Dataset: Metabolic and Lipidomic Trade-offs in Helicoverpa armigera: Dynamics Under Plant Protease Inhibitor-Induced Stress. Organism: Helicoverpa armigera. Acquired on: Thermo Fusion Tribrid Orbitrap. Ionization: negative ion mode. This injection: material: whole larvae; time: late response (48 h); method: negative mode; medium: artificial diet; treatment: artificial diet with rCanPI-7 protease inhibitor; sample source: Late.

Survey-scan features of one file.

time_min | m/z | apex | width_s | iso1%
0.65 | 378.046 | 5.5e4 | 7 | -
0.65 | 445.148 | 5.3e4 | 11 | -
0.65 | 605.115 | 5.1e4 | 7 | -
0.65 | 576.201 | 5.0e4 | 10 | -
0.65 | 483.238 | 5.0e4 | 14 | -
0.65 | 535.291 | 4.8e4 | 9 | -
0.65 | 380.973 | 4.8e4 | 5 | -
0.65 | 532.206 | 4.0e4 | 9 | -
0.65 | 494.169 | 3.9e4 | 9 | -
0.65 | 312.096 | 3.8e4 | 11 | -
0.65 | 338.173 | 3.6e4 | 11 | -
0.65 | 470.169 | 3.5e4 | 13 | -
0.65 | 280.105 | 3.4e4 | 12 | -
0.65 | 327.025 | 3.3e4 | 7 | -
0.65 | 478.269 | 2.9e4 | 7 | -
0.65 | 431.195 | 2.7e4 | 9 | -
0.65 | 315.109 | 2.6e4 | 16 | -
0.65 | 315.072 | 2.5e4 | 12 | -
0.65 | 275.104 | 2.4e4 | 11 | -
0.65 | 308.149 | 2.3e4 | 11 | -
0.65 | 349.162 | 2.2e4 | 10 | -
0.65 | 302.066 | 2.2e4 | 12 | -
0.65 | 395.194 | 1.8e4 | 14 | -
0.68 | 460.184 | 9.1e4 | 7 | -
0.68 | 482.169 | 8.9e4 | 9 | -
0.68 | 359.083 | 8.3e4 | 11 | -
0.68 | 389.110 | 8.3e4 | 11 | -
0.68 | 294.157 | 7.9e4 | 7 | -
0.68 | 269.089 | 7.7e4 | 9 | -
0.68 | 480.909 | 7.3e4 | 7 | -
0.68 | 417.141 | 6.6e4 | 7 | -
0.68 | 280.909 | 6.2e4 | 7 | -
0.68 | 421.138 | 6.1e4 | 13 | -
0.68 | 252.029 | 6.0e4 | 5 | -
0.68 | 261.125 | 5.8e4 | 11 | -
0.68 | 292.105 | 5.8e4 | 13 | -
0.68 | 319.104 | 5.8e4 | 9 | -
0.68 | 298.881 | 5.5e4 | 7 | -
0.68 | 451.126 | 5.3e4 | 11 | -
0.68 | 389.173 | 5.3e4 | 5 | -
0.68 | 329.221 | 5.2e4 | 5 | -
0.68 | 462.146 | 5.1e4 | 7 | -
0.68 | 375.132 | 5.1e4 | 13 | -
0.68 | 360.088 | 4.8e4 | 11 | 36
0.68 | 313.141 | 4.6e4 | 9 | -
0.68 | 388.126 | 4.0e4 | 5 | -
0.68 | 383.007 | 3.9e4 | 7 | -
0.68 | 435.225 | 3.8e4 | 13 | -
0.68 | 333.095 | 3.6e4 | 14 | -
0.68 | 459.154 | 3.4e4 | 9 | -
0.68 | 541.243 | 3.3e4 | 7 | -
0.68 | 448.833 | 3.2e4 | 5 | -
0.68 | 458.169 | 2.7e4 | 7 | -
0.68 | 333.986 | 2.7e4 | 5 | -
0.68 | 342.157 | 2.6e4 | 7 | -
0.68 | 322.115 | 2.4e4 | 28 | -
0.68 | 373.115 | 2.2e4 | 9 | -
0.68 | 455.278 | 1.5e4 | 23 | -
0.71 | 467.169 | 6.6e4 | 7 | -
0.71 | 409.201 | 4.8e4 | 11 | -
0.71 | 457.293 | 4.8e4 | 16 | -
0.71 | 446.114 | 4.7e4 | 9 | -
0.71 | 472.184 | 4.2e4 | 7 | -
0.71 | 409.173 | 3.8e4 | 11 | -
0.71 | 502.195 | 3.2e4 | 13 | -
0.71 | 403.110 | 3.1e4 | 7 | -
0.71 | 486.200 | 2.6e4 | 7 | -
0.71 | 359.076 | 2.6e4 | 9 | -
0.71 | 427.174 | 2.5e4 | 9 | -
0.71 | 260.151 | 2.4e4 | 11 | -
0.71 | 339.167 | 2.1e4 | 13 | -
0.71 | 258.135 | 1.4e4 | 13 | -
0.74 | 537.294 | 8.9e4 | 11 | 34
0.74 | 289.166 | 6.6e4 | 11 | -
0.74 | 362.124 | 6.2e4 | 11 | -
0.74 | 281.029 | 4.5e4 | 9 | -
0.74 | 317.198 | 4.5e4 | 13 | -
0.74 | 542.167 | 4.2e4 | 7 | -
0.74 | 445.115 | 4.1e4 | 9 | -
0.74 | 312.026 | 3.8e4 | 9 | -
0.74 | 437.204 | 3.4e4 | 11 | -
0.74 | 395.988 | 2.7e4 | 9 | -
0.74 | 509.133 | 2.6e4 | 14 | -
0.74 | 574.348 | 2.6e4 | 7 | -
0.74 | 433.210 | 2.5e4 | 7 | -
0.74 | 287.187 | 2.2e4 | 9 | -
0.74 | 365.182 | 2.0e4 | 11 | -
0.74 | 628.312 | 2.0e4 | 9 | -
0.74 | 363.133 | 1.9e4 | 7 | -
0.74 | 522.249 | 1.8e4 | 11 | -
0.74 | 514.264 | 1.8e4 | 7 | -
0.74 | 351.168 | 1.7e4 | 9 | -
0.74 | 523.244 | 1.6e4 | 11 | -
0.74 | 413.267 | 1.6e4 | 11 | -
0.74 | 367.198 | 1.5e4 | 11 | -
0.74 | 429.191 | 1.5e4 | 9 | -
0.74 | 312.183 | 1.5e4 | 11 | -
0.74 | 305.161 | 1.5e4 | 9 | -
0.74 | 433.943 | 1.4e4 | 9 | -
0.74 | 319.213 | 1.2e4 | 7 | -
